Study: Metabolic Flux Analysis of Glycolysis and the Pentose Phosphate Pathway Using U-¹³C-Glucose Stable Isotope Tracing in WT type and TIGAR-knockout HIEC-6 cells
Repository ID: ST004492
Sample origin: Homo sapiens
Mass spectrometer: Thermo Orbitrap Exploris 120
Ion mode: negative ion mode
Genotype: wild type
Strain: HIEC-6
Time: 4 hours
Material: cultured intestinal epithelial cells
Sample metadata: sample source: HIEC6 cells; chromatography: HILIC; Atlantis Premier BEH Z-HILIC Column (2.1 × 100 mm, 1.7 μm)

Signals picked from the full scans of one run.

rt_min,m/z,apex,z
5.67,446.8201,1.3e6,-
5.67,348.8431,1.2e6,-
5.67,706.8126,4.7e5,-
5.67,232.9024,3.7e5,-
5.67,160.9297,3.6e5,-
5.67,750.7769,1.9e5,-
5.67,259.8585,3.3e5,-
5.67,264.9520,2.4e5,-
5.67,166.9751,2.4e5,-
5.67,632.7821,2.3e5,-
5.67,532.8292,2.3e5,-
5.67,316.9096,1.7e5,-
5.68,398.8862,1.4e6,-
5.68,412.8823,1.3e6,-
5.68,586.8542,8.2e5,-
5.68,203.0822,8.2e5,-
5.68,397.8897,3.5e5,-
5.68,804.7898,3.5e5,-
5.68,278.8842,2.6e5,-
5.68,667.7174,2.6e5,-
5.68,521.9833,2.5e5,-
5.68,458.8099,2.0e5,-
5.68,488.8772,1.4e6,-
5.68,412.8698,7.0e5,-
5.68,448.8154,6.0e5,-
5.68,782.8075,4.0e5,-
5.68,732.7224,3.6e5,-
5.68,93.0207,1.6e5,-
5.68,420.8681,1.6e5,-
5.69,298.8584,6.1e5,-
5.69,534.8048,5.6e5,-
5.69,556.7867,4.6e5,-
5.69,608.8362,4.4e5,-
5.69,277.8613,3.2e5,-
5.69,296.8948,1.1e6,-
5.69,676.7452,3.3e5,-
5.69,448.8008,2.2e5,-
5.69,546.7922,1.7e5,-
5.69,318.8769,4.9e5,-
5.69,510.8592,4.0e5,-
5.69,318.9198,3.4e5,-
5.69,279.9491,2.0e5,-
5.69,607.1864,1.9e5,-
5.70,554.7790,3.6e5,-
5.70,130.0874,2.5e5,-
5.70,274.8669,1.8e5,-
5.70,258.8507,8.2e5,-
5.70,634.7452,2.6e5,-
5.71,196.9009,9.1e5,-
5.71,610.7995,5.1e5,-
5.71,330.8794,3.8e5,-
5.71,544.7969,2.9e5,-
5.71,641.0905,2.5e5,-
5.71,294.9276,1.9e5,-
5.71,260.9391,5.4e5,-
5.71,684.8308,5.2e5,-
5.71,188.9534,3.1e5,-
5.71,474.8127,3.1e5,-
5.71,428.8562,2.4e5,-
5.71,335.8790,2.1e5,-
5.71,292.9287,1.7e5,-
5.72,174.9470,9.1e5,-
5.72,176.9319,7.8e5,-
5.72,234.0286,2.6e5,-
5.72,902.7665,1.9e5,-
5.72,356.8615,1.9e5,-
5.72,254.9133,1.0e6,-
5.72,180.8827,4.8e5,-
5.72,728.7949,2.8e5,-
5.72,585.0767,2.8e5,-
5.72,826.7721,2.1e5,-
5.72,314.8802,1.8e5,-
5.72,296.8695,1.6e5,-
5.73,176.8899,1.0e6,-
5.73,250.8662,3.8e5,-
5.73,654.7635,2.7e5,-
5.73,176.9436,2.4e5,-
5.73,540.0539,2.3e5,-
5.73,535.0372,6.7e5,1
5.73,152.9864,5.0e5,-
5.73,237.9022,1.7e5,-
5.74,434.8642,1.1e6,-
5.74,402.9950,4.3e5,-
5.74,630.8182,4.0e5,-
5.74,265.1480,3.3e5,-
5.74,665.7546,2.3e5,-
5.74,762.7328,2.1e5,-
5.74,642.7736,1.9e5,-
5.74,96.9602,1.3e6,-
5.75,336.8875,1.1e6,-
5.75,566.7790,4.3e5,-
5.75,180.9000,4.1e5,-
5.75,664.7560,2.6e5,-
5.75,120.0316,2.6e5,-
5.75,391.0752,2.6e5,-
5.75,330.8327,1.6e5,-
5.75,613.1400,1.1e6,1
5.75,616.1500,5.5e5,1
5.75,388.0651,5.1e5,-
5.75,652.8001,3.4e5,-
5.75,374.9109,1.9e5,-
5.76,532.8411,7.0e5,-
5.76,290.0882,1.6e5,-
5.76,179.8845,1.6e6,-
5.76,236.0443,5.5e5,-
5.76,293.1794,2.2e5,-
5.76,220.9313,1.6e5,-
5.77,134.8947,1.3e6,-
5.77,96.9602,1.3e6,-
5.77,196.8889,8.9e5,-
5.77,567.7767,6.4e5,1
5.77,468.8020,4.6e5,-
5.77,687.7357,2.3e5,-
5.77,469.7998,7.5e5,-
5.77,470.7974,2.2e5,-
5.77,588.7608,1.8e5,-
5.78,96.9601,1.3e6,-
5.78,88.0404,1.9e5,-
5.78,168.9206,2.4e5,-
5.78,554.8231,4.1e5,-
5.78,686.7377,1.7e5,-
5.78,235.9792,1.6e5,-
5.79,168.9812,8.2e5,-
5.79,589.7588,3.5e5,-
5.79,456.8462,3.3e5,-
5.79,378.8750,2.1e5,-
5.79,575.0811,2.0e5,-
5.79,408.0118,1.8e5,-
5.79,691.0268,1.0e6,1
5.79,247.0321,5.0e5,-
5.79,567.0367,4.0e5,-
5.79,563.0324,3.1e5,-
5.79,323.0287,2.7e5,-
5.79,299.8187,1.9e5,-
5.79,823.9394,1.9e5,-
5.80,576.0848,1.7e6,1
5.80,569.0520,1.6e6,-
5.80,570.0651,1.4e6,-
5.80,593.0500,5.0e5,-
5.80,354.8385,4.5e5,-
5.80,276.8152,4.4e5,-
5.80,670.9934,2.4e5,-
5.80,238.9688,2.1e5,-
5.80,685.0067,1.6e5,-
5.80,168.9813,9.8e5,-
5.80,336.8281,2.6e5,-
5.80,713.0086,2.0e5,-
5.80,241.0120,1.6e5,-
5.81,195.9922,1.0e6,-
5.81,168.9894,7.1e5,-
5.81,99.9257,1.8e5,-
5.81,377.0336,1.7e5,-
5.81,179.8920,2.0e5,-
5.81,262.8146,2.0e5,-
5.82,426.0222,1.5e6,1
5.82,133.0143,1.7e5,-
5.82,560.8768,1.6e5,-
5.82,345.0089,1.6e6,-
5.82,210.0286,1.5e6,-
5.82,271.9262,9.0e5,1
5.82,338.9887,6.2e5,-
5.82,427.9643,5.1e5,-
5.82,547.9233,3.6e5,-
5.82,645.9002,2.6e5,-
5.82,120.9809,2.5e5,-
5.82,639.0003,2.1e5,-
5.82,582.8588,2.0e5,-
5.82,660.9822,1.9e5,-
5.82,302.9400,1.8e5,-
5.83,265.0426,1.4e6,-
5.83,421.0645,5.9e5,-
5.83,308.0055,5.0e5,-
5.83,329.9875,5.0e5,-
5.83,166.0180,4.1e5,-
5.83,192.0181,4.0e5,-
5.83,525.9410,2.8e5,-
5.83,541.0232,2.6e5,-
5.83,519.0413,2.5e5,-
5.83,405.9824,2.0e5,-
5.83,363.9252,1.7e5,-
5.83,409.9537,1.7e5,-
5.83,449.9464,1.7e5,-
5.83,363.0196,1.6e5,-
5.83,232.0106,2.1e5,-
5.83,309.9539,1.9e5,-
5.83,190.9860,1.8e5,-
5.83,80.9651,1.6e5,-
5.83,431.0391,1.6e5,-
5.83,191.0197,6.5e5,-
5.83,358.9478,2.1e5,-
5.84,196.8901,4.3e5,-
5.85,168.9894,7.6e5,-
5.85,243.0284,2.9e5,-
5.85,278.9918,1.6e5,-
5.85,140.0119,1.2e6,-
5.85,342.9537,6.6e5,1
5.85,259.9706,2.2e5,-
5.86,202.0788,9.0e5,-
5.86,237.9888,1.7e5,-
5.86,318.8677,1.6e5,-
5.87,445.0531,1.6e6,1
5.87,191.0197,6.7e5,1
5.87,201.0255,4.6e5,-
5.87,256.8617,4.0e5,-
5.87,275.8722,2.8e5,1
5.87,336.8783,2.1e5,-
5.87,565.0119,1.6e5,-
5.87,467.0912,5.2e5,1
5.87,258.0201,1.9e5,-
5.88,176.9360,1.7e6,-
5.88,136.8917,1.0e6,-
5.88,158.9391,6.5e5,-
5.88,256.0133,3.0e5,-
5.88,190.9860,2.1e5,-
5.88,196.8890,2.0e5,-
5.88,165.0193,5.1e5,1
5.88,352.8495,1.9e5,-
5.88,589.7588,1.7e5,-
5.89,141.0170,1.1e6,-
5.89,316.7791,3.8e5,-
5.89,121.0295,2.8e5,-
5.89,112.0517,2.2e5,-
5.89,317.7792,1.6e5,-
5.90,154.9656,6.9e5,-
5.90,130.0227,4.8e5,-
5.90,114.9341,3.0e5,-
5.90,129.0193,1.0e6,-
5.90,86.0328,8.6e5,-
5.91,265.0426,3.6e5,-
5.91,112.0122,2.6e5,-
5.91,218.9583,1.6e5,-
5.91,85.0295,9.7e5,-
5.91,130.0227,7.8e5,-
5.91,135.8948,5.8e5,-
5.91,175.0158,4.9e5,1
5.91,173.0092,4.8e5,1
5.91,296.0565,4.2e5,-
5.91,111.0088,4.1e5,-
5.91,395.9817,3.2e5,-
5.91,87.0362,2.4e5,-
5.91,88.0395,2.3e5,-
5.92,141.0169,1.1e6,-
5.92,117.9287,8.3e5,-
5.92,132.0294,2.7e5,-
5.92,131.0261,2.4e5,-
5.92,133.0328,1.7e5,-
5.92,238.9102,1.6e5,-
5.92,71.0139,1.6e5,-
5.92,292.8367,6.6e5,1
5.92,191.9838,4.9e5,-
5.93,136.8917,1.4e6,-
5.93,195.9058,1.4e6,-
5.93,372.8084,1.9e5,-
5.93,277.8206,1.9e5,-
5.93,194.9008,6.7e5,-
5.94,141.0170,1.2e6,-
5.94,138.9707,6.4e5,-
5.94,276.8205,6.2e5,-
5.94,94.9808,2.9e5,-
5.95,192.9114,6.1e5,-
5.95,191.9838,4.4e5,-
5.96,199.8510,7.3e5,-
5.96,135.8948,5.6e5,-
5.96,117.9287,9.7e5,-
5.97,201.0255,4.3e5,-
5.97,271.9261,8.2e5,1
5.97,289.0331,2.7e5,-
5.98,136.8917,1.6e6,-
5.98,189.0516,4.1e5,-
5.98,158.9391,7.2e5,-
5.98,219.5625,1.6e5,2
5.99,189.0517,4.7e5,-
5.99,201.0254,4.4e5,-
5.99,440.1324,3.4e5,1
6.00,176.8953,6.8e5,-
6.00,350.8605,3.4e5,-
6.00,203.0674,1.9e5,-
6.00,135.8948,6.3e5,-
6.00,178.8843,4.0e5,-
6.00,282.9577,1.8e5,-
6.01,168.0430,2.1e5,-
6.01,274.8798,2.4e5,-
6.01,402.9949,1.8e5,-
6.01,273.8831,7.4e5,-
6.02,99.9257,3.6e5,-
6.02,177.9031,3.3e5,-
6.02,134.0472,2.2e5,-
6.02,270.8887,2.0e5,-
6.02,327.0704,1.6e5,-
6.03,114.9341,6.3e5,-
6.03,141.0169,1.2e6,-
6.03,236.9768,2.8e5,-
6.03,132.0303,2.3e5,-
6.04,191.0197,4.8e5,-
6.04,304.9790,3.6e5,-
6.04,317.0578,1.8e5,-
6.04,117.9287,1.4e6,-
6.04,236.9713,1.1e6,-
6.04,201.0254,3.7e5,-
6.05,135.8948,6.2e5,-
6.05,132.9002,3.2e5,-
6.05,158.9391,1.0e6,-
6.05,196.9100,3.7e5,-
6.06,168.0431,1.6e6,1
6.06,115.0037,2.0e5,-
6.06,190.9860,1.9e5,-
6.06,536.0688,3.9e5,1
6.06,242.0799,3.4e5,1
6.06,284.9196,1.8e5,-
6.06,192.9114,1.3e6,-
6.06,176.8953,9.6e5,-
6.06,236.9528,9.0e5,-
6.06,114.9341,7.0e5,-
6.06,133.0143,6.0e5,1
6.06,118.9269,4.0e5,-
6.06,177.9031,3.6e5,-
6.06,541.0856,1.6e5,-
6.07,201.0255,3.5e5,-
6.07,168.9894,7.7e5,-
6.08,117.9287,1.5e6,-
6.08,176.8953,1.0e6,-
6.08,196.9026,5.4e5,-
6.08,237.9528,1.9e5,-
6.08,141.0169,1.1e6,-
6.08,191.9839,4.7e5,-
6.08,133.0143,4.7e5,-
6.08,196.9044,3.4e5,-
6.10,133.0143,4.4e5,-
6.10,265.0426,7.8e5,-
6.10,96.9601,6.9e5,-
6.10,314.9302,1.8e5,-
6.10,117.9287,1.5e6,-
6.10,177.9031,4.0e5,-
6.10,235.9789,1.9e5,1
6.11,199.8510,9.6e5,-
6.12,158.9391,1.0e6,-
6.12,191.0197,4.7e5,-
6.12,364.9677,3.9e5,-
6.13,218.8519,1.4e6,-
6.13,274.8722,1.3e6,-
6.13,218.8580,3.6e5,-
6.13,256.8616,2.7e5,-
6.13,219.8522,2.1e5,-
6.13,198.8931,2.0e5,-
6.13,275.8722,1.9e5,-
6.13,352.8496,1.7e5,-
6.13,516.1068,1.3e6,1
6.13,98.9559,1.1e6,-
6.13,135.8948,8.7e5,1
6.13,178.8843,6.9e5,-
6.13,132.9002,4.3e5,-
6.13,200.9451,1.7e5,-
6.14,197.8855,1.5e6,1
6.14,336.8588,2.8e5,-
6.14,614.0740,2.6e5,1
6.14,404.9043,2.2e5,1
6.14,261.8348,1.1e6,1
6.14,257.8450,8.5e5,-
6.14,197.8950,6.7e5,-
6.14,180.8827,5.8e5,-
6.14,177.8881,3.2e5,-
6.14,213.8988,2.9e5,-
6.14,181.8784,2.5e5,-
6.14,276.8422,2.4e5,-
6.14,97.9595,2.1e5,-
6.14,98.9643,2.0e5,-
6.14,181.8810,1.9e5,-
6.14,212.9009,1.6e5,-
6.15,292.8367,1.5e6,1
6.15,278.8096,9.1e5,1
6.15,174.9374,6.0e5,-
6.15,99.9257,5.0e5,-
6.15,218.9422,3.7e5,-
6.15,374.7975,3.7e5,1
6.15,178.8441,3.3e5,-
6.15,180.8421,3.2e5,-
6.15,137.8919,3.1e5,-
6.15,356.7868,2.9e5,-
6.15,318.8675,2.8e5,1
6.15,234.8199,2.6e5,-
6.15,297.8287,1.8e5,-
6.15,276.8205,1.3e6,1
6.15,114.9341,6.8e5,-
6.15,191.9838,5.0e5,-
6.15,314.7846,3.3e5,-
6.15,354.7979,2.0e5,-
6.15,199.8510,1.2e6,-
6.15,594.0951,3.5e5,1
6.15,215.8595,3.4e5,1
6.15,372.8085,3.4e5,-
6.15,336.8780,2.7e5,-
6.16,200.8512,2.5e5,-
6.16,200.8588,1.7e5,-
6.16,118.9269,3.6e5,-
6.16,588.0749,2.4e5,1
6.17,194.9106,1.6e5,-
6.17,96.9696,1.6e6,-
6.18,176.8952,1.0e6,-
6.18,99.9257,4.1e5,-
6.18,117.9287,1.4e6,-
